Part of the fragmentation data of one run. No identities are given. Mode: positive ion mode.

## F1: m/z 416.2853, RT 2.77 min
mass/charge	Rel. Int.
95.0575	244
101.0714	180
112.0380	160
144.0780	139
155.0764	191
157.0990	127
169.0691	130
183.1496	236
189.0228	163
213.1416	142
226.1411	140
229.1538	160
239.1094	150
251.1547	218
252.8838	162
255.0976	129
282.0804	162
303.1245	219
305.1169	167
306.1063	1000
314.1519	158
377.1768	152

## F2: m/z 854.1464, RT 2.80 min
mass/charge	Rel. Int.
210.0762	78
230.9955	95
238.8947	82
265.2068	96
343.9752	78
359.2549	104
368.0588	97
405.0545	96
474.9796	84
495.0479	77
543.0433	82
553.8384	81
562.2490	116
580.9171	90
606.5834	78
615.1331	83
623.7593	96
625.1751	82
644.0167	1000
645.0088	263
683.6260	75
731.2399	81

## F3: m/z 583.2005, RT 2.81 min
mass/charge	Rel. Int.
206.0131	115
252.1218	119
256.0749	128
287.1208	205
289.1174	143
295.1484	122
337.1623	161
351.9559	182
371.1808	169
390.0272	156
439.2322	117
444.2091	138
446.1465	128
463.2509	130
475.9948	190
483.2343	117
483.2706	271
496.1633	123
558.0142	278
563.2054	149
581.1752	153
583.2032	1000

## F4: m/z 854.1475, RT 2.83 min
mass/charge	Rel. Int.
132.0517	128
162.9024	125
233.1203	132
238.9932	178
249.0907	180
346.0919	156
444.1041	184
501.0709	136
516.2646	151
519.0494	125
552.5656	177
554.1339	167
578.4142	162
585.0572	126
622.0358	165
623.0356	138
634.5609	167
636.6883	115
644.0175	1000
673.9070	149
724.0413	130
724.3178	126

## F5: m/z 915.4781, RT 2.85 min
mass/charge	Rel. Int.
272.8374	46
285.0670	185
303.0785	145
309.9771	47
321.0865	368
323.0863	112
339.0998	74
449.0403	47
460.2293	48
477.2294	201
495.2052	484
495.2473	211
496.1946	87
496.2478	61
497.2039	121
513.2136	1000
514.2130	230
515.2114	186
516.2167	80
531.2379	47
602.0217	55
705.9819	104

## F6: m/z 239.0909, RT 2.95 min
mass/charge	Rel. Int.
103.0175	107
110.0268	123
110.0814	174
113.0328	104
121.0680	111
124.0164	172
131.9940	102
165.9832	140
166.9852	1000
168.1783	91
168.9831	232
183.9882	116
191.9926	70
196.1068	130
210.0068	132
212.0670	133
219.9891	228
239.0874	179

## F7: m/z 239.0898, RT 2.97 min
mass/charge	Rel. Int.
109.0230	81
111.0778	94
136.0227	236
137.0973	84
165.9832	351
166.9895	1000
167.8309	69
167.9916	165
168.9783	80
177.0090	55
180.8694	85
191.9890	71
196.1087	91
199.1139	70
210.0042	221
211.0126	184
220.1573	104

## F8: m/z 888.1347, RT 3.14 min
mass/charge	Rel. Int.
176.8823	144
213.1257	157
257.1039	157
267.1152	287
273.1165	167
372.9879	209
439.0978	237
441.2077	116
451.9976	131
465.1292	110
517.9402	118
520.6953	205
554.3286	150
561.7682	152
575.5382	213
616.2027	137
624.0165	116
638.4648	177
644.0045	1000
714.5051	188
803.9260	161
862.6506	114

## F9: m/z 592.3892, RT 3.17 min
mass/charge	Rel. Int.
132.9103	103
133.0868	1000
138.0523	101
153.1064	143
159.1154	95
177.1164	298
184.9972	98
202.0691	103
209.0561	103
275.1268	142
294.1414	82
319.1665	90
321.2094	95
332.1167	110
364.1585	115
396.0526	119
448.1061	123
482.1915	129
547.3372	197
548.3352	160
566.7660	138
578.2183	121

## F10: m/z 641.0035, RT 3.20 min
mass/charge	Rel. Int.
209.1011	52
246.1545	60
306.9408	51
308.9972	69
323.2256	72
336.1947	68
350.9356	55
351.2126	59
382.8522	60
410.1614	68
429.1294	48
457.0541	84
491.2902	97
518.0057	91
539.9982	89
541.9939	71
601.9024	48
602.0233	1000
603.0563	62
604.0162	65
622.0197	74
638.0102	96

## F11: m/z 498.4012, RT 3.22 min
mass/charge	Rel. Int.
100.1169	132
139.1075	33
140.0697	70
166.1221	34
182.1555	135
183.1563	54
209.1658	411
209.2663	34
210.1509	546
211.1653	54
226.1920	143
227.1749	131
287.1117	41
326.2827	165
327.2862	80
336.2302	134
417.3263	75
435.3334	462
436.3404	152
453.3448	1000
454.3461	337
455.3547	88

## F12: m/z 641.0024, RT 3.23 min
mass/charge	Rel. Int.
105.9834	175
133.0893	391
175.1145	155
178.1140	112
185.0668	133
254.0617	112
294.1753	150
402.2133	112
409.1505	145
515.6755	185
540.0074	134
557.9286	114
592.3725	134
602.0279	1000
602.1936	112
603.0301	199
622.0235	133
623.0381	111
630.9894	128
637.4162	155
638.4394	257
640.9979	393

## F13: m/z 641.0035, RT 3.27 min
mass/charge	Rel. Int.
181.0865	99
244.1238	117
248.0965	93
263.1499	96
269.1350	134
274.0948	118
284.0806	92
319.2229	106
376.0255	132
469.5758	101
470.1868	144
476.0047	96
486.8912	100
509.7136	124
582.0165	170
597.2682	94
602.0275	1000
603.0273	399
619.2823	94
622.0218	170
631.0366	127
638.9863	99

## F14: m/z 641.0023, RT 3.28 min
mass/charge	Rel. Int.
175.0924	79
209.1693	72
239.1002	84
241.1532	69
296.1289	99
329.1043	72
355.1720	85
357.1567	73
373.9634	99
387.2020	79
401.2169	86
416.0133	90
427.1499	97
476.0070	84
508.1202	84
508.8057	70
517.9836	75
532.6417	69
561.1189	80
582.0189	168
602.0230	1000
603.0267	149

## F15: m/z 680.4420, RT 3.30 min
mass/charge	Rel. Int.
121.0654	161
133.0880	725
173.0605	127
175.0951	214
177.1165	1000
221.1359	237
233.1673	157
242.1335	145
265.1774	173
294.1475	127
309.1870	260
320.1087	189
387.0153	156
401.0461	163
425.0693	164
483.7053	127
529.3162	134
549.1762	145
580.1650	125
605.3446	147
635.3797	239
680.4427	592

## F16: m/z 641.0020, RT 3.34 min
mass/charge	Rel. Int.
109.0709	131
151.0431	135
260.1550	102
287.0493	195
306.1408	117
319.0005	123
328.0160	108
355.1895	132
374.8745	107
381.1834	149
435.1056	127
460.9366	106
496.0823	117
540.0260	179
543.2444	131
571.2114	130
583.0761	103
599.9701	109
602.0226	1000
603.0294	377
639.2703	209
640.9942	154

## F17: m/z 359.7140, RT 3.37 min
mass/charge	Rel. Int.
97.0672	273
105.0358	253
107.0674	251
133.0860	693
144.0779	439
175.0327	273
177.1147	583
202.1114	556
216.0153	303
216.1272	1000
217.1288	256
218.0995	315
233.0703	454
240.1199	442
250.1698	434
251.0930	288
259.1197	246
262.1257	246
277.1093	357
315.1597	266
326.2284	295
337.1752	521

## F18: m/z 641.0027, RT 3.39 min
mass/charge	Rel. Int.
227.9761	157
249.1566	117
282.0726	161
287.0537	146
289.0930	165
302.1501	141
334.1726	138
355.0476	114
388.1649	153
419.1564	117
470.8763	119
501.0861	128
529.2802	165
540.0098	135
549.1880	123
582.0026	188
601.2714	147
602.0157	1000
603.0731	120
606.0278	117
622.0298	198
640.9947	117

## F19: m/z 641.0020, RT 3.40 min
mass/charge	Rel. Int.
201.0906	264
222.1245	257
297.0312	257
300.9067	243
334.0857	217
336.9599	199
377.0312	326
380.9420	279
394.9651	210
412.1598	207
436.1234	214
439.1010	199
465.0714	192
485.9205	279
517.2806	235
538.0092	235
573.2961	417
582.0117	203
602.0209	1000
622.0301	388
630.9965	235
641.0053	239

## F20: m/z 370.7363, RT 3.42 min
mass/charge	Rel. Int.
102.0705	368
133.0886	1000
134.0896	386
151.0978	235
175.0981	240
177.1120	359
178.1099	260
184.1280	260
201.1140	179
214.0978	195
221.1399	380
229.0688	263
241.1349	185
243.1244	187
261.1090	227
284.0786	216
297.9980	227
305.0670	185
307.1078	198
309.9830	179
310.9917	231
322.1024	248

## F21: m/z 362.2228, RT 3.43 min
mass/charge	Rel. Int.
98.9881	178
102.0706	275
107.0732	131
111.0730	173
115.0730	129
129.0731	148
133.0890	1000
134.0884	352
146.0983	182
171.0657	168
175.0643	122
177.1165	474
199.0997	131
203.1040	153
217.1127	146
221.1407	149
231.1490	132
239.1385	136
260.0559	165
271.1185	153
316.1928	172
343.1683	148

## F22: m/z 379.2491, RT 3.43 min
mass/charge	Rel. Int.
120.0818	341
124.0879	292
133.0865	1000
158.0612	223
166.0978	341
173.0771	270
175.1012	218
177.1076	330
183.0764	243
188.1070	221
191.0689	436
196.0876	562
197.0903	267
208.1340	218
221.1339	234
251.0861	302
259.0975	253
262.1294	496
284.1624	237
303.0909	436
313.2173	264
359.1693	223

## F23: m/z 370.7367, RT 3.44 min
mass/charge	Rel. Int.
113.1088	867
132.1026	560
133.0857	713
140.1619	1000
146.9823	586
149.0699	547
181.0521	753
193.9050	493
229.9078	467
252.8768	560
270.9692	874
289.1428	653
290.9790	580
293.0536	600
299.9889	653
304.9479	560
310.9790	547
318.9955	600
319.0422	487
321.1322	700
323.2001	620
329.0769	653

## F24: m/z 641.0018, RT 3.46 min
mass/charge	Rel. Int.
164.0905	66
177.0557	63
221.1078	78
248.1326	62
345.9198	65
408.9647	73
424.2382	77
467.0167	70
538.0070	62
539.9736	67
541.9948	70
542.6482	78
553.8663	81
562.0145	100
582.0259	119
583.0199	104
602.0219	1000
603.0367	231
606.2472	63
618.9622	75
622.0302	74
640.9971	427

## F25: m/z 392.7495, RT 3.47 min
mass/charge	Rel. Int.
102.0699	176
115.0781	108
116.1091	122
120.0805	123
124.0831	158
131.0729	233
132.0783	104
133.0854	1000
149.0293	122
152.0189	115
177.1137	435
217.0358	110
221.1361	217
245.1008	147
257.1323	139
283.9026	107
300.9827	162
329.9907	125
330.7913	147
330.9995	144
363.1713	108
375.1930	103

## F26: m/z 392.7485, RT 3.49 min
mass/charge	Rel. Int.
102.0919	119
111.0715	188
133.0853	1000
149.0189	334
149.0539	201
161.1151	103
168.9957	106
177.1128	605
203.0506	134
210.1016	117
227.0862	170
265.0596	138
275.1378	155
290.9712	170
295.1909	105
296.1753	138
297.9920	112
324.0799	115

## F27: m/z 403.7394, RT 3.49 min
mass/charge	Rel. Int.
133.0877	1000
133.1103	149
134.0894	207
144.0744	174
161.0651	217
166.0878	202
177.1135	705
178.1105	173
183.0800	150
230.0383	123
262.1317	217
271.1345	167
283.9393	141
287.1571	122
305.0629	134
306.9746	129
309.1921	125
337.1668	143
361.9864	173
381.7145	134
382.1919	170
382.6755	137

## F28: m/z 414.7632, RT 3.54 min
mass/charge	Rel. Int.
129.0840	146
133.0880	1000
144.0807	116
146.0930	132
162.0333	135
175.1733	107
177.1129	425
178.1142	125
188.0988	102
199.0896	124
213.0747	103
221.1422	132
232.1918	103
233.0791	386
234.0985	122
235.1494	109
242.9768	99
271.1801	133
274.1340	122
291.1010	178
332.2207	132
338.8277	120

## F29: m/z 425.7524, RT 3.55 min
mass/charge	Rel. Int.
124.0803	184
133.0863	1000
144.0787	202
146.0849	194
177.0772	164
177.1162	764
178.1165	198
202.1064	180
204.0390	162
210.1218	166
221.1394	330
239.1497	196
240.1176	156
243.1165	168
251.0763	214
277.0953	174
284.0608	170
317.1075	186
325.8348	160
392.1960	204
423.2319	178
423.3530	162

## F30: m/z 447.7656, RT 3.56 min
mass/charge	Rel. Int.
102.0667	80
124.0823	64
131.0693	154
133.0863	1000
134.0900	73
135.1028	74
144.0770	59
166.1313	99
168.0961	64
175.0960	120
177.1124	554
178.1218	69
199.0927	114
221.1413	156
251.0774	82
261.1309	53
262.1287	97
283.1881	71
375.2071	116
425.2209	123
435.2186	51
437.2405	58

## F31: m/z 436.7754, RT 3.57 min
mass/charge	Rel. Int.
102.0687	250
111.0729	63
130.0641	54
132.0686	63
133.0862	1000
146.0957	160
151.0764	61
159.1046	100
168.1099	74
175.0967	59
177.1150	331
177.1533	60
178.1145	88
195.1290	51
207.1126	57
214.9146	51
218.1008	70
221.1441	86
228.0088	56
299.0753	59
305.1573	55
435.1635	53

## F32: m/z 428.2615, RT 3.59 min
mass/charge	Rel. Int.
104.9916	177
124.9989	246
131.0693	335
133.0872	1000
133.1220	191
134.0898	217
155.1063	220
177.1134	246
201.1037	144
220.9614	181
221.0643	183
229.1973	146
230.9258	167
239.1494	165
251.0697	156
263.9884	266
300.1429	134
343.9713	173
349.0779	136
355.1930	203
425.1750	211
425.2225	248

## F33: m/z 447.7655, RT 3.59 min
mass/charge	Rel. Int.
113.0607	128
124.0771	163
126.0098	188
128.0670	158
133.0848	1000
134.0910	162
149.0202	142
150.1071	181
155.1059	262
166.1245	336
175.0534	149
177.1114	986
188.1069	337
218.0999	134
221.1395	670
251.1152	149
253.1078	308
262.1219	163
284.1415	422
397.2461	128
419.2332	128
435.2316	188

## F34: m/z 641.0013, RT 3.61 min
mass/charge	Rel. Int.
151.0406	104
220.9393	93
228.1417	85
235.1139	130
236.1165	84
288.9843	85
325.0621	103
354.9424	103
359.2711	96
381.1314	86
476.2527	108
480.2274	87
481.2394	90
518.0038	109
540.0284	97
583.0358	97
593.2901	92
601.9717	86
602.0195	1000
603.0230	114
611.2822	91
613.3217	115

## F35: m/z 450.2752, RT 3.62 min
mass/charge	Rel. Int.
102.0686	367
111.0743	111
124.0805	91
133.0869	1000
134.0853	70
134.1004	96
135.1682	95
144.0796	90
157.0850	60
159.0854	55
177.1138	241
231.1460	93
239.1636	57
259.0132	66
267.1200	57
307.1782	76
316.7077	93
337.0476	75
340.7849	56
359.2670	95
385.1740	53
431.2899	106

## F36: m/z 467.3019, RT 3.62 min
mass/charge	Rel. Int.
117.0878	65
124.0790	230
131.0692	70
133.0873	1000
134.0914	70
144.0768	83
146.0943	94
155.0990	64
166.0940	123
166.9944	55
175.0924	77
177.1133	520
178.1166	75
188.1036	86
195.1087	56
210.1600	58
221.1409	169
239.1506	96
265.1721	54
309.1945	75
419.2217	65
447.2302	70

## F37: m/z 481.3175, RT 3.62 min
mass/charge	Rel. Int.
117.0889	699
133.0848	1000
177.1109	942
205.0702	641
221.1344	435
223.1489	402
224.1487	354
228.0767	421
260.9106	368
261.0853	368
274.1045	493
299.1288	325
300.9073	383
307.1310	397
311.1954	440
335.0736	340
356.1304	325
357.0065	397
371.2209	340
402.0709	378
436.7175	407
447.7352	378

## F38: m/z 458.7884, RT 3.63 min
mass/charge	Rel. Int.
99.0051	101
131.0687	184
133.0852	1000
134.0931	161
154.1565	132
168.1103	189
175.1075	117
177.1149	604
184.1320	100
195.1220	119
220.1348	122
243.1521	113
262.1341	111
285.1113	107
297.1528	109
313.1972	127
322.1660	114
331.1740	103
347.0049	110
360.8464	103
403.1383	114
436.7058	122

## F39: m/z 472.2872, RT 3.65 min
mass/charge	Rel. Int.
102.0158	64
102.0682	131
124.0824	81
131.0688	79
133.0863	1000
134.0893	105
140.1503	49
144.0812	98
146.0927	99
149.0813	57
158.0891	49
169.0880	49
170.0573	82
174.0772	47
177.1139	281
190.1203	66
221.1442	51
261.0768	46
344.9787	62
419.2181	49
447.2446	66
469.2553	84

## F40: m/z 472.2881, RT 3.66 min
mass/charge	Rel. Int.
102.0665	294
114.0995	73
122.0626	58
124.0820	249
133.0592	77
133.0860	1000
134.0870	273
147.1119	77
151.1054	72
159.1103	69
163.0795	80
167.0698	63
173.1065	65
175.0986	59
177.1130	270
178.1155	66
195.1210	57
218.0953	86
229.0993	75
243.1368	57
305.1679	99
448.1722	95

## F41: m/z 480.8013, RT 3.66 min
mass/charge	Rel. Int.
102.0710	154
124.0817	209
131.0719	68
133.0873	1000
134.0942	54
144.0791	55
146.0909	156
151.0964	51
161.1179	70
177.1127	613
221.1392	296
239.1534	53
263.1373	70
266.1724	53
288.0032	58
305.1633	71
309.1935	112
349.8462	53
352.9508	60
391.1863	81
421.0066	55
477.3328	55

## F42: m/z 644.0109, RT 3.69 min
mass/charge	Rel. Int.
127.9994	120
133.0871	137
140.0669	125
245.9925	140
291.1702	160
313.2079	120
326.1213	163
513.2708	192
518.0076	120
521.9731	123
532.9785	126
540.0266	117
581.9959	144
582.0411	117
587.3963	181
602.0239	691
603.0603	135
604.3316	141
640.0653	122
641.3609	166
641.5328	138
644.0093	1000

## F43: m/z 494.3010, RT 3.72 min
mass/charge	Rel. Int.
102.0658	233
103.0716	156
111.0733	169
120.0824	181
124.0808	129
133.0662	130
133.0862	1000
155.0975	136
177.1145	323
180.9419	117
195.0916	128
211.0240	133
213.1226	114
213.9456	190
214.9208	104
216.0822	109
243.1663	108
263.1181	118
290.1641	110
311.1353	101
417.8110	122
449.2231	106

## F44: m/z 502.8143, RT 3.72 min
mass/charge	Rel. Int.
102.0649	301
131.0690	88
133.0869	1000
155.0992	76
177.1138	369
178.1156	78
179.1364	108
184.0776	103
199.0927	101
201.0542	81
221.1376	96
247.0896	97
265.1629	142
272.0554	82
284.2017	118
292.0302	96
300.8780	79
309.2043	100
403.8482	76
405.6604	76
433.5286	92
462.5242	92

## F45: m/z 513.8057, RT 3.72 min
mass/charge	Rel. Int.
102.0711	178
111.0734	151
115.0751	310
124.0678	145
124.0833	279
133.0879	1000
134.0898	202
144.0770	408
146.0960	129
164.1002	138
166.0892	256
175.1009	160
177.1133	833
199.1226	98
221.1380	364
227.1033	108
299.1172	99
309.1994	196
361.1755	101
390.1610	134
419.2180	212
435.0587	115

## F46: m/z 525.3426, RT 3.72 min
mass/charge	Rel. Int.
102.0718	44
107.0704	57
113.0627	31
115.0839	36
124.0772	72
133.0869	1000
142.0846	35
146.0926	31
155.0980	57
166.0959	88
177.0835	37
177.1128	522
178.1138	80
179.1304	49
199.0942	35
199.1284	42
221.1373	100
229.0643	31
239.1459	76
309.1979	37
347.1791	43
427.2177	31

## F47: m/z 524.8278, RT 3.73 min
mass/charge	Rel. Int.
102.0693	110
111.0712	37
113.0606	46
115.0783	48
117.0947	50
133.0863	1000
144.0774	125
155.0962	43
161.1202	46
175.0941	118
177.1123	694
178.1176	108
199.1007	44
199.1288	73
221.1369	100
222.1465	34
243.1159	37
265.1638	48
287.1497	37
319.1328	37
479.2462	40
523.2692	37

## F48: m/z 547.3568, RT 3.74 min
mass/charge	Rel. Int.
117.0885	215
120.0456	203
133.0624	225
133.0882	1000
159.1016	253
173.9452	203
177.1131	630
177.1592	155
221.1425	277
229.0963	155
237.1539	249
245.1344	169
265.1591	239
285.0959	155
333.1569	187
408.4039	211
436.2092	281
450.9018	237
455.0486	193
471.0079	169
502.2582	197
525.2677	207

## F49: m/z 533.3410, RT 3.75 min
mass/charge	Rel. Int.
124.0818	74
133.0864	1000
144.0766	125
145.0766	59
152.9767	61
159.1010	50
161.0674	68
166.0897	180
175.1017	53
177.1144	955
178.1145	109
188.1040	154
211.0536	56
219.1261	92
221.1407	301
234.0378	48
256.0797	53
262.1099	52
265.1678	142
341.1310	49
442.2015	59
513.2725	63

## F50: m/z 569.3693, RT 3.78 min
mass/charge	Rel. Int.
131.0702	137
133.0861	1000
134.0917	228
173.0907	167
177.1137	232
218.9126	135
251.0898	130
262.1283	134
265.1652	159
270.1873	137
312.9799	135
313.0773	210
328.1704	189
376.2034	181
379.1961	193
381.0813	129
389.8365	127
416.2888	144
419.2310	134
447.1479	149
534.2782	179
546.2688	274

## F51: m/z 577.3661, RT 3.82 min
mass/charge	Rel. Int.
111.0726	88
124.0858	116
133.0876	1000
143.1075	79
144.0797	188
155.1051	173
166.0924	101
168.1089	94
177.0889	76
177.1119	920
177.1469	72
199.1250	127
200.1260	73
210.1173	68
221.0745	70
221.1372	86
232.1297	79
239.1423	118
243.1149	68
246.9427	68
265.1642	80
393.9284	66

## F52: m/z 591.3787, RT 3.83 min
mass/charge	Rel. Int.
102.0683	54
115.0804	33
124.0846	78
131.0692	73
133.0620	62
133.0874	1000
134.0923	43
144.0782	63
146.0973	66
155.1002	190
166.0902	43
175.0956	111
177.0683	36
177.1138	797
179.1274	47
199.1253	71
219.1224	45
221.1395	158
232.1324	35
265.1693	34
338.0757	45
419.2242	46

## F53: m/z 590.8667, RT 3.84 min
mass/charge	Rel. Int.
102.0702	159
124.0832	90
131.0698	108
133.0868	1000
134.0914	131
138.0384	62
155.1003	121
166.0941	83
177.1134	720
178.1134	80
188.1031	85
199.1245	169
219.1195	54
221.1390	368
222.1566	53
223.1639	58
239.1509	62
265.1634	55
287.1444	54
309.1915	67
353.2210	85
516.7018	53

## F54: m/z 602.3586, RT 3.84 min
mass/charge	Rel. Int.
102.0696	63
131.0675	64
133.0876	1000
144.0779	222
166.0931	135
175.0966	167
177.1125	416
178.1192	109
179.1172	50
188.1041	163
198.0734	60
199.1193	46
216.0840	92
221.1386	304
231.1669	60
239.1548	49
283.1713	96
285.1162	50
287.1427	50
354.1259	118
372.1397	58
584.2772	58

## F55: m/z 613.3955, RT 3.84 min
mass/charge	Rel. Int.
133.0885	1000
135.0903	141
159.1023	140
177.1087	365
193.0669	182
221.1404	318
266.1370	136
297.2041	123
357.2293	160
373.1193	163
391.1695	125
415.9919	126
418.1221	116
468.1890	130
469.2490	165
484.7214	136
530.2657	121
557.2905	146
579.2949	168
582.3191	155
590.8107	130
591.3610	123

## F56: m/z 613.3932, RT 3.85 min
mass/charge	Rel. Int.
102.0665	47
117.0879	71
124.0797	45
131.0704	107
133.0871	1000
134.0895	73
142.0943	56
155.1037	69
166.0933	146
175.0986	49
177.1124	722
178.1183	74
219.1259	48
221.1392	223
265.1689	73
309.1874	48
353.2201	43
437.2322	53
459.2734	43
481.2539	43
504.3317	51
530.9393	48

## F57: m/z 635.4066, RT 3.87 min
mass/charge	Rel. Int.
117.0919	262
133.0886	1000
145.0994	168
161.1221	107
167.0918	171
177.1080	389
199.1341	133
204.0754	130
213.1216	110
265.1711	117
266.1682	108
287.6918	201
289.1605	117
290.9186	108
298.2075	128
370.1941	113
372.1921	137
372.2672	154
377.1062	127
612.7722	113
616.2379	153
620.2854	145

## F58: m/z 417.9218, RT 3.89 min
mass/charge	Rel. Int.
102.0677	241
117.0909	224
124.0775	396
131.0599	174
133.0858	1000
134.0876	313
155.1040	241
177.1168	377
198.0874	196
211.0605	160
218.1050	311
235.0475	172
235.1246	164
255.1141	140
260.1501	151
283.1689	166
285.1142	200
294.1329	132
313.2040	155
333.0395	175
336.1448	138
373.2221	140

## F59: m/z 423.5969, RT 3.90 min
mass/charge	Rel. Int.
102.0684	314
106.0624	144
114.0632	187
117.1018	159
133.0879	1000
134.0909	238
144.0741	146
163.0804	135
177.1115	652
188.0996	206
189.0465	117
199.1100	178
207.1152	117
208.0637	133
218.0963	138
221.1159	132
232.1400	135
240.1147	140
261.1370	171
295.1934	138
305.1634	121
372.1826	116

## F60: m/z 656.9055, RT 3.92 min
mass/charge	Rel. Int.
102.0694	256
113.0603	50
117.0889	47
117.1073	61
131.0755	67
133.0861	1000
134.0907	60
146.0977	108
155.0994	209
166.1068	47
175.0953	123
177.1155	476
178.1194	89
219.1263	56
221.1426	72
222.1415	43
243.1550	86
287.6883	48
343.9223	45
397.2571	45
532.8670	50
621.8844	47

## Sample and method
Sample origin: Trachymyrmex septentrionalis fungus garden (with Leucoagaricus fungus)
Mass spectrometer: maXis
Material: fungus garden
Health: healthy
Setting: North Carolina (colony collection site)
Extract: dichloromethane-methanol 2:1
Method: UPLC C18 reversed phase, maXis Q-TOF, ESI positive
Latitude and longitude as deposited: 34.58 N, 78.45 W
Title: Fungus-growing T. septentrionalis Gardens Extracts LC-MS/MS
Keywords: Trachymyrmex septentrionalis
